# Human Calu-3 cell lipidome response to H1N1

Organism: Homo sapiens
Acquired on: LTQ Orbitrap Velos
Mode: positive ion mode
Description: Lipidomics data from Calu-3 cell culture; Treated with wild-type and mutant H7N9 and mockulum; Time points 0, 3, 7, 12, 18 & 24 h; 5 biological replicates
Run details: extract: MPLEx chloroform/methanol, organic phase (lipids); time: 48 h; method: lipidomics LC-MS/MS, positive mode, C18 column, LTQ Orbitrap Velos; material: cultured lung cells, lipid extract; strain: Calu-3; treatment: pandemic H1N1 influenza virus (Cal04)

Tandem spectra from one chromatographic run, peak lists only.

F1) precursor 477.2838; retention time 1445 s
<pre>
175.0284  47
217.1376  73
265.2043  64
285.2221  43
294.3435  43
308.1761  44
319.3171  49
331.3548  60
351.0774  62
354.1813  67
357.1999  190
359.1572  87
361.2139  51
373.2620  297
408.7000  43
416.7188  112
419.3083  149
421.1186  90
430.9354  57
435.3541  104
441.4353  139
442.2667  47
445.7780  72
458.3398  43
459.4175  1000
460.3930  624
461.2874  46
469.1208  202
</pre>

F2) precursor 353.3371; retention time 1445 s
<pre>
95.0843  434
97.0999  473
107.0840  56
109.0997  1000
111.1153  482
121.0995  91
123.1152  794
125.1307  160
127.1101  183
135.1149  120
137.1305  492
139.1462  30
149.1303  323
151.1459  611
163.1458  93
165.1614  170
167.1406  49
177.1612  135
179.1767  78
191.1765  328
193.1922  148
205.1921  63
207.2071  44
219.2070  34
233.2232  77
247.2388  40
275.2689  40
317.3166  43
</pre>

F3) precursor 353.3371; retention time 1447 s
<pre>
95.1130  237
97.1052  181
109.0546  503
123.0889  647
125.1241  170
127.0893  205
137.1449  395
139.1259  86
149.1295  100
151.1004  1000
153.0737  75
165.1815  416
177.0935  118
179.1495  278
191.1412  424
193.1849  870
205.2301  89
207.1640  277
211.2597  94
221.1992  182
233.2143  185
247.2413  153
275.2697  174
291.3212  175
293.1456  143
309.3389  95
335.3004  811
336.2627  121
</pre>

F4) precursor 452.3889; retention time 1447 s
<pre>
117.0865  22
133.0841  667
137.0670  25
151.0945  44
175.8358  26
177.1091  146
239.1455  181
249.1414  31
258.2755  128
280.2959  1000
298.3062  420
376.0526  37
378.2721  86
389.3709  22
396.1415  27
405.3640  27
407.3132  23
434.2965  165
435.3639  34
</pre>

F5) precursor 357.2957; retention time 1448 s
<pre>
91.0536  10
95.0844  58
97.1000  18
101.0584  75
109.0997  52
115.0374  143
123.1152  31
133.0476  11
137.1304  12
167.0829  16
219.1166  10
227.9219  45
237.9179  12
239.2339  46
255.1357  17
257.2429  13
265.9362  11
267.9638  118
285.0045  13
287.0023  33
296.2903  66
298.8423  11
301.1184  39
316.8536  316
317.8557  14
326.8489  64
339.2299  11
357.2951  1000
</pre>

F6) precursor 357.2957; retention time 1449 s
<pre>
115.0174  544
133.0234  262
137.9835  60
163.1152  59
169.1912  44
191.1125  66
193.0923  52
195.0959  49
227.0728  216
245.1189  1000
253.0214  48
253.9294  72
270.9979  46
278.9259  44
282.2285  47
283.1057  85
284.2578  73
297.1052  88
299.0222  107
300.2683  48
301.1469  128
307.3711  57
309.2899  107
311.2496  71
313.1476  124
321.1000  153
339.2815  583
340.2346  217
</pre>

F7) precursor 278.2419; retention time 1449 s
<pre>
174.9594  14
201.0429  31
260.1608  28
261.2104  14
278.2415  1000
</pre>

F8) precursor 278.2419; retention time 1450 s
<pre>
108.0523  48
123.1030  82
152.1847  118
159.0161  74
187.1205  190
194.2021  65
195.1624  66
222.0283  113
232.1034  110
245.9690  48
250.2252  177
260.2771  1000
261.2598  364
</pre>

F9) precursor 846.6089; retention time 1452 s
<pre>
477.1719  41
519.0204  30
552.4587  43
562.3810  108
564.2627  123
574.8560  37
577.3472  31
584.2582  29
605.5712  42
639.5267  97
659.7179  29
660.7670  44
661.6761  1000
662.8656  29
742.4315  62
759.5822  245
761.1404  42
769.4628  33
781.5781  48
786.1248  45
786.7437  44
787.7012  104
788.7340  33
791.5068  36
802.3146  42
828.5483  244
829.6000  49
830.4186  41
</pre>

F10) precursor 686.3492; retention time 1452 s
<pre>
97.0999  80
111.1156  38
117.0891  109
131.0686  47
133.0841  1000
149.0426  64
177.1095  273
184.0704  112
221.0804  62
221.1356  30
222.0811  26
225.0400  62
281.0493  36
287.0036  27
341.0134  91
342.0133  33
343.0094  85
355.0632  69
356.0685  36
357.0629  88
359.0237  103
360.0232  64
361.0224  129
377.0367  23
431.0850  27
449.1490  24
601.3286  23
655.8426  27
</pre>

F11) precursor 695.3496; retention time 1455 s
<pre>
184.1184  125
284.7055  90
341.8908  70
509.8976  88
536.5354  91
538.4807  70
552.5029  194
590.7587  111
596.7851  102
597.5761  84
610.2951  408
619.2558  114
621.6118  124
622.2234  73
633.0819  110
635.3237  1000
637.1168  81
639.2371  267
642.5313  95
650.2691  87
652.5199  76
659.2298  181
660.5522  124
661.7462  97
676.6403  184
677.4974  284
678.5135  161
686.7737  210
</pre>

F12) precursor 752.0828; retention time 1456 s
<pre>
90.9333  20
111.0425  28
115.0738  458
125.0583  62
128.9508  23
129.8453  20
133.0833  38
135.0790  33
143.0681  1000
171.0626  172
184.0706  130
191.1383  21
237.1128  19
245.2194  17
270.8279  17
283.2585  70
362.3864  18
381.2765  17
544.0825  18
552.1372  18
562.2534  35
647.0414  51
650.6334  23
</pre>

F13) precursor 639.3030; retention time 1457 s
<pre>
91.0530  13
133.0985  13
147.1147  95
148.1179  60
149.1217  14
184.0705  31
189.1603  15
239.0432  54
240.0462  53
241.0479  13
295.1060  22
296.1081  25
297.1094  19
337.0187  264
338.0222  249
339.0240  210
393.0808  223
394.0842  355
395.0861  306
469.1105  29
470.1139  105
471.1168  155
525.1701  55
526.1751  334
527.1783  728
582.2379  215
583.2398  1000
639.2998  40
</pre>

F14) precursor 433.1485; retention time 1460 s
<pre>
98.9829  1000
208.9501  247
210.9469  333
212.9435  33
244.9943  36
320.9142  56
321.0242  34
322.9116  42
377.0870  111
433.1479  266
</pre>

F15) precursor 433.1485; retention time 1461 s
<pre>
99.0973  12
208.9495  46
210.9073  90
245.0550  14
279.1021  20
318.9544  60
320.8666  792
321.9984  24
322.8796  691
335.2214  18
373.1385  20
377.0441  1000
378.0557  11
415.2831  31
416.3281  15
</pre>

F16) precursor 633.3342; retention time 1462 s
<pre>
137.0282  182
247.2113  181
265.2516  565
302.2787  173
321.2825  203
341.2209  197
349.4281  340
357.2874  172
377.1404  196
420.4009  254
432.0875  255
433.2314  755
477.6956  198
484.3702  201
485.5413  325
488.1555  185
492.4510  208
535.6213  277
548.2905  424
559.5892  211
571.6570  321
573.3721  1000
577.2798  337
587.7674  320
603.1202  564
614.7783  926
615.4355  817
629.1298  174
</pre>

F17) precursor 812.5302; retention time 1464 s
<pre>
207.9356  1000
215.2339  33
221.0850  27
262.7721  26
435.2199  28
454.2172  56
456.2249  25
548.4635  41
605.6777  847
623.5560  38
625.5941  27
627.5916  757
628.2269  34
645.7670  27
671.4661  29
701.2935  55
714.5566  436
725.5055  884
726.3319  41
727.3110  72
752.5344  86
753.5483  60
755.9814  38
768.4354  39
769.6674  34
774.2028  40
794.6454  114
804.6636  27
</pre>

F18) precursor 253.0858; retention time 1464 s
<pre>
95.0843  123
97.0998  53
108.9250  625
109.0993  134
116.9664  459
123.1156  79
126.9352  112
132.9609  244
133.0630  57
137.1308  63
138.9905  72
150.9534  193
150.9714  61
151.1464  60
168.9816  1000
189.1602  48
193.0000  125
195.0331  360
196.1658  71
207.2056  51
211.0279  66
211.1418  52
217.1929  46
229.9202  603
235.1275  77
235.1615  64
235.1997  74
239.9152  138
</pre>

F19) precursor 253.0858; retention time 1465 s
<pre>
97.1175  21
109.1456  22
122.1395  12
125.1026  52
131.0209  14
135.1223  46
139.1251  13
151.0653  19
155.1311  11
161.1178  10
165.1042  55
169.0619  40
171.0459  25
175.1792  22
177.1792  105
179.2120  46
181.1520  18
193.0042  353
195.0531  1000
196.1343  37
197.0044  78
207.2597  83
209.2382  31
211.0131  556
235.1799  780
</pre>

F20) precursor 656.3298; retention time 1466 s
<pre>
188.1787  38
213.0493  34
227.1798  46
337.1471  33
348.1694  38
382.2505  40
400.2469  535
431.2109  34
449.3768  54
468.0528  77
468.6666  123
469.3376  186
482.3094  110
483.5016  86
500.3632  34
515.5712  46
548.3514  48
552.9521  47
571.0228  108
595.3673  114
597.5034  214
598.4084  190
600.0399  126
611.8746  68
618.4689  65
638.3254  1000
639.3688  925
647.0643  61
</pre>

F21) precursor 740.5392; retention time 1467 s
<pre>
309.2150  564
335.3312  15
353.3301  24
397.3641  12
415.1688  18
441.2716  27
459.2683  11
485.4572  17
617.3846  15
635.5288  23
655.3503  19
659.3607  14
679.3866  21
680.2996  10
681.4897  45
682.4958  23
696.1393  12
704.6193  13
722.0757  26
722.9069  155
723.5959  1000
</pre>

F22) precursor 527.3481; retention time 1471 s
<pre>
271.1489  8
328.2614  11
342.3198  11
383.0126  6
465.3095  13
466.2385  122
467.1878  20
470.1875  11
471.2698  26
491.5846  9
495.5716  6
509.3880  76
510.4944  48
518.7878  13
527.3528  1000
</pre>

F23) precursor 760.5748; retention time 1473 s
<pre>
183.9866  1000
281.0577  50
282.0496  44
283.1126  34
356.8128  24
362.8399  24
429.0987  22
430.1910  31
503.2765  23
504.0419  51
505.0896  90
547.4270  53
575.6238  159
581.8976  23
582.8339  29
606.6509  42
658.7841  25
675.3690  113
676.2958  34
677.3522  34
697.6646  28
700.4474  29
704.4304  25
717.4871  24
725.4888  38
742.4841  69
743.6191  191
751.8578  38
</pre>

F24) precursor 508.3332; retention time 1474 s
<pre>
367.3595  1000
421.2826  24
423.1537  11
445.3420  16
448.0970  19
450.4088  20
463.3822  12
473.1842  10
490.3359  145
491.2979  21
</pre>

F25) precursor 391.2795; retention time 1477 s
<pre>
89.0816  29
113.1555  258
133.0378  52
148.9671  708
151.1160  15
166.9241  182
177.0638  52
195.0540  324
195.9568  11
250.9991  525
260.0052  12
261.0700  175
279.1310  1000
285.3190  121
303.3339  23
329.3828  27
331.2483  22
335.0885  10
347.4035  32
349.2914  10
373.2776  88
374.2630  26
</pre>

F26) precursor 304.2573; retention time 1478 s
<pre>
113.1064  33
159.1310  35
169.9452  160
178.0215  48
179.0548  67
189.1976  33
192.8699  146
197.1414  95
199.1683  61
201.1008  114
203.1363  49
213.0887  37
216.1743  76
219.0595  270
231.2570  93
233.2446  104
244.0758  339
259.1720  147
261.3288  64
262.2750  89
262.9502  66
269.2342  233
272.2751  80
276.9822  249
286.3207  1000
287.1285  421
</pre>

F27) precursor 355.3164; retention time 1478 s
<pre>
95.0844  59
97.0999  41
98.1039  16
103.0740  181
104.0774  76
107.0844  20
109.0998  456
111.1155  29
123.1151  32
127.1105  16
135.1158  26
137.1303  24
147.1144  17
161.1309  28
199.0704  29
266.9955  183
268.9760  38
285.0059  1000
286.0073  18
295.1901  391
296.1933  29
313.2004  297
314.2061  26
320.2997  53
332.9121  24
337.2484  22
337.3289  18
339.0334  19
</pre>

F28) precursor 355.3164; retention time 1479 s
<pre>
109.0817  973
110.1484  24
127.1042  782
165.1861  25
175.2055  28
176.1792  25
199.1842  30
201.0740  22
211.2088  65
223.0810  27
253.1920  32
255.2079  99
257.2816  24
267.0152  248
269.2719  24
270.2006  28
281.2396  78
295.1792  552
296.2887  109
299.2545  51
309.0948  30
312.1045  66
313.2363  63
319.2965  33
320.3897  66
323.1002  68
337.2807  1000
338.3114  196
</pre>

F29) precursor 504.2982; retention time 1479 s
<pre>
120.9643  39
145.9956  23
164.0059  19
176.9894  10
194.9998  28
341.3002  111
381.2916  15
443.2464  136
461.2570  1000
504.2972  56
</pre>

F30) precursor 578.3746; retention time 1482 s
<pre>
125.0055  12
184.0069  1000
184.8939  14
260.2839  16
265.2806  23
286.2507  12
347.1813  12
360.2251  174
364.3458  12
458.1066  14
504.5248  10
516.4742  10
517.2679  12
518.3394  13
519.3821  17
521.3170  11
532.4164  17
533.4401  14
543.4283  15
559.6949  29
560.4707  103
561.4683  123
569.9213  31
570.6158  17
</pre>

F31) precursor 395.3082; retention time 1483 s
<pre>
153.1103  32
161.1356  35
167.0890  37
169.0601  28
183.1068  37
187.1082  30
225.2492  44
269.2376  105
271.1946  31
283.2595  66
315.2634  61
318.9432  28
322.8668  50
335.3454  275
336.3170  30
338.1926  31
339.1075  170
349.3867  47
351.2223  55
352.2589  37
353.2912  63
354.2469  653
359.4002  126
365.6543  66
368.0736  61
377.2658  1000
378.2946  135
386.9398  52
</pre>

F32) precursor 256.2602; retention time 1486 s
<pre>
103.0308  34
112.1457  26
123.1041  28
124.0855  49
137.1314  44
138.0854  48
154.1370  43
155.1919  42
158.1087  53
170.1655  32
172.1181  136
180.1524  68
181.1143  43
186.1409  40
196.1716  103
198.2384  26
200.1852  53
210.0146  309
212.0428  47
213.2448  51
214.0647  231
214.9479  34
220.1233  166
228.2620  114
238.2478  1000
239.0428  347
241.2697  32
248.1277  75
</pre>

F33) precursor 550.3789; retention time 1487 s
<pre>
104.1056  421
184.0705  1000
258.1065  20
367.3156  21
532.3681  84
550.3790  154
</pre>

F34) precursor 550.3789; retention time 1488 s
<pre>
183.9986  274
465.2157  11
487.8714  14
490.3573  19
492.1537  19
515.4067  12
532.3946  1000
533.3757  88
541.4947  17
</pre>

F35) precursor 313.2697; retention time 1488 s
<pre>
91.0532  23
95.0843  347
97.0999  113
101.0583  22
103.0741  59
109.0997  238
111.0425  35
111.1152  36
117.0895  28
121.0996  15
123.1152  122
125.0947  15
129.0528  23
135.1156  15
137.1305  48
149.1306  21
151.1457  19
156.9768  16
170.9921  15
172.2038  37
173.0084  20
183.0986  15
185.0092  17
193.0975  14
221.2241  14
239.2332  55
257.2438  198
313.2696  1000
</pre>

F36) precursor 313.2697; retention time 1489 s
<pre>
83.0345  167
109.0528  255
121.1128  48
123.1578  116
125.1084  97
129.0497  134
137.0629  169
149.0257  93
151.1371  43
165.1652  44
168.9455  72
183.0812  104
185.1091  56
195.0766  45
201.0794  91
205.0477  522
209.0414  49
221.2576  46
227.0408  42
239.1821  843
257.2202  1000
263.2531  149
267.2082  173
271.1856  198
272.1042  57
281.3092  419
285.2811  53
295.1874  561
</pre>

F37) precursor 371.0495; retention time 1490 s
<pre>
106.0849  31
116.9665  141
118.9822  22
159.0128  24
161.0288  17
192.8948  21
195.0332  1000
252.9513  17
268.9459  74
285.0049  10
294.9990  16
310.9924  84
329.0026  103
353.0390  47
355.0645  11
371.0490  64
</pre>

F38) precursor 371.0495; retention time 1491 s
<pre>
106.1471  34
111.1091  47
128.9891  181
146.9474  193
189.1351  18
194.9795  193
203.1698  22
215.0643  19
241.1579  317
258.2453  30
259.1290  1000
271.0479  19
282.1841  27
287.1554  24
295.0003  110
299.1115  32
310.3739  31
311.1638  103
312.2782  22
315.2065  33
327.2324  22
328.9519  742
330.2171  116
339.1952  19
353.1490  313
354.1935  108
355.0577  591
355.8603  23
</pre>

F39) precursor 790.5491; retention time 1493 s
<pre>
184.0663  15
421.0961  20
511.1562  25
524.3763  21
534.1480  15
591.4676  54
605.5522  1000
606.1754  27
639.2261  12
640.7186  18
649.7426  12
672.4496  16
692.4152  16
697.6581  22
703.2926  13
706.6229  19
716.3855  13
729.7261  20
731.5697  161
733.4205  16
747.6305  14
748.5533  13
755.4530  22
758.3818  19
760.5372  17
762.6184  43
772.5203  83
773.6426  102
</pre>

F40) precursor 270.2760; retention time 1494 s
<pre>
123.0990  31
125.1465  53
142.0485  72
144.1804  35
151.1751  87
152.1871  60
156.1064  66
158.1199  93
164.8712  67
171.0862  28
179.0338  36
186.1400  53
206.1933  48
207.0320  53
210.1029  139
211.1931  44
212.1866  103
214.0664  47
224.1467  105
225.1253  197
226.2622  77
228.0968  49
234.2942  145
235.2872  109
238.2363  36
242.2842  59
252.2170  1000
253.2455  787
</pre>

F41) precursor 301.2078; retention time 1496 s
<pre>
116.1003  123
131.0647  70
136.1624  71
137.0374  77
139.1647  168
153.1703  89
155.1849  111
171.0395  67
173.1533  49
175.1373  147
186.0710  85
187.2192  89
190.9676  128
203.0377  114
213.1092  234
227.0657  168
239.2125  118
240.2767  1000
241.2849  120
242.1864  196
245.2220  67
255.2753  667
258.0751  99
259.9557  122
283.1890  762
284.3310  540
285.0346  109
293.0523  61
</pre>

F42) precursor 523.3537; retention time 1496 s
<pre>
95.0846  9
104.1057  25
105.1090  5
108.0430  48
117.0685  6
184.0706  23
207.9728  5
208.9822  6
210.1068  9
211.0906  51
222.9916  6
223.9910  64
224.9754  155
241.9406  16
249.9704  41
265.9983  15
266.9967  197
267.1159  16
313.2694  25
385.2880  11
461.1879  14
463.2026  36
463.2945  8
464.2012  9
496.3536  6
523.3530  1000
</pre>

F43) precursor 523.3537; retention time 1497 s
<pre>
211.1298  31
243.2647  24
267.0416  101
385.4085  34
450.3618  40
462.2005  32
463.2302  1000
464.2877  134
465.3366  55
467.3251  52
487.2532  32
488.3506  29
505.2236  656
506.2917  131
</pre>

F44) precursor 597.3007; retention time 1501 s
<pre>
149.1873  64
309.2772  47
340.2932  93
341.2470  129
357.0145  53
367.3250  61
378.3508  69
385.3215  88
387.2368  159
402.9167  96
429.4067  48
455.2055  876
463.3716  53
473.4761  88
517.3464  66
521.2417  58
523.1792  59
525.2809  64
534.9220  57
537.2843  52
541.2672  110
559.3263  160
561.1601  120
569.4804  61
578.6163  95
579.5062  1000
580.4725  442
585.7954  78
</pre>

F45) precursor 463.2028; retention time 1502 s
<pre>
95.0843  13
97.0998  12
207.9718  33
208.9807  40
217.1915  10
222.9733  36
223.9748  217
224.9755  1000
235.2018  25
443.1766  12
458.1684  12
459.1703  69
460.1837  47
461.1863  232
463.2020  469
</pre>

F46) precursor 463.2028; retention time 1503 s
<pre>
147.0691  27
164.8907  21
221.2319  22
235.2384  102
269.1434  28
301.1399  33
326.2825  17
338.3345  17
343.2879  55
361.3478  26
370.2681  22
388.2134  17
403.3234  82
405.3261  65
407.3038  36
419.4829  85
421.1237  55
427.1785  67
430.3991  31
434.2886  42
443.3188  136
444.4467  132
445.3247  293
446.2566  55
453.1866  20
459.2077  81
460.3030  221
461.2027  1000
</pre>

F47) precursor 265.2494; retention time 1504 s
<pre>
93.0688  22
95.0843  106
97.0636  40
97.1000  126
99.0792  12
107.0842  29
109.0998  87
111.0790  50
111.1154  68
121.0995  71
123.1152  52
125.0944  32
135.1149  95
137.1306  34
139.1098  24
149.1303  68
151.1459  28
153.1253  12
163.1460  44
165.1612  21
177.1613  30
181.1558  12
191.1767  23
222.9734  268
223.9748  182
224.9759  20
247.2385  203
265.2486  1000
</pre>

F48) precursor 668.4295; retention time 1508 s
<pre>
184.0097  108
210.0864  136
237.0546  122
283.2779  212
390.2852  198
400.0956  114
412.1369  401
430.3866  108
437.3234  142
441.4504  186
483.5017  122
522.3825  290
523.7954  108
539.2941  288
540.4010  185
546.9350  128
548.3966  145
564.2202  171
586.5272  113
594.7927  131
607.5155  112
613.4689  317
637.2755  114
638.6506  133
650.5147  1000
651.4890  562
656.9066  123
659.7478  353
</pre>

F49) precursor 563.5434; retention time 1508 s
<pre>
95.0845  253
100.1103  355
104.9932  199
178.9268  214
184.0707  559
204.0801  232
206.9095  253
209.2164  198
269.0448  557
282.2740  304
331.9700  257
351.3800  216
451.0766  591
507.1388  1000
520.4695  231
</pre>

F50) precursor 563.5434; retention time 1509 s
<pre>
265.3261  24
279.1042  12
281.1436  11
282.2354  1000
295.3087  14
307.1182  25
319.1678  12
362.9583  11
413.1108  15
423.3416  12
443.1421  14
475.1232  31
479.0463  21
487.3633  14
492.5394  13
503.3323  32
505.3344  27
506.6005  27
507.2499  15
518.3068  14
519.4184  20
527.3084  35
528.3405  15
545.3641  175
546.3196  90
547.2758  93
554.8502  49
555.5454  45
</pre>

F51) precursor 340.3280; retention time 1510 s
<pre>
149.1042  62
180.0512  43
186.0868  53
194.0928  60
208.8785  40
214.1549  53
221.1569  95
224.8914  46
231.0717  39
234.1503  68
236.1612  54
243.1017  51
247.2871  284
248.2823  83
265.2966  153
266.2037  314
279.1175  94
280.2066  188
282.3278  77
296.0428  163
301.0190  47
305.0977  50
308.3003  98
312.2669  70
322.1916  1000
323.1389  250
330.8749  118
340.3231  483
</pre>
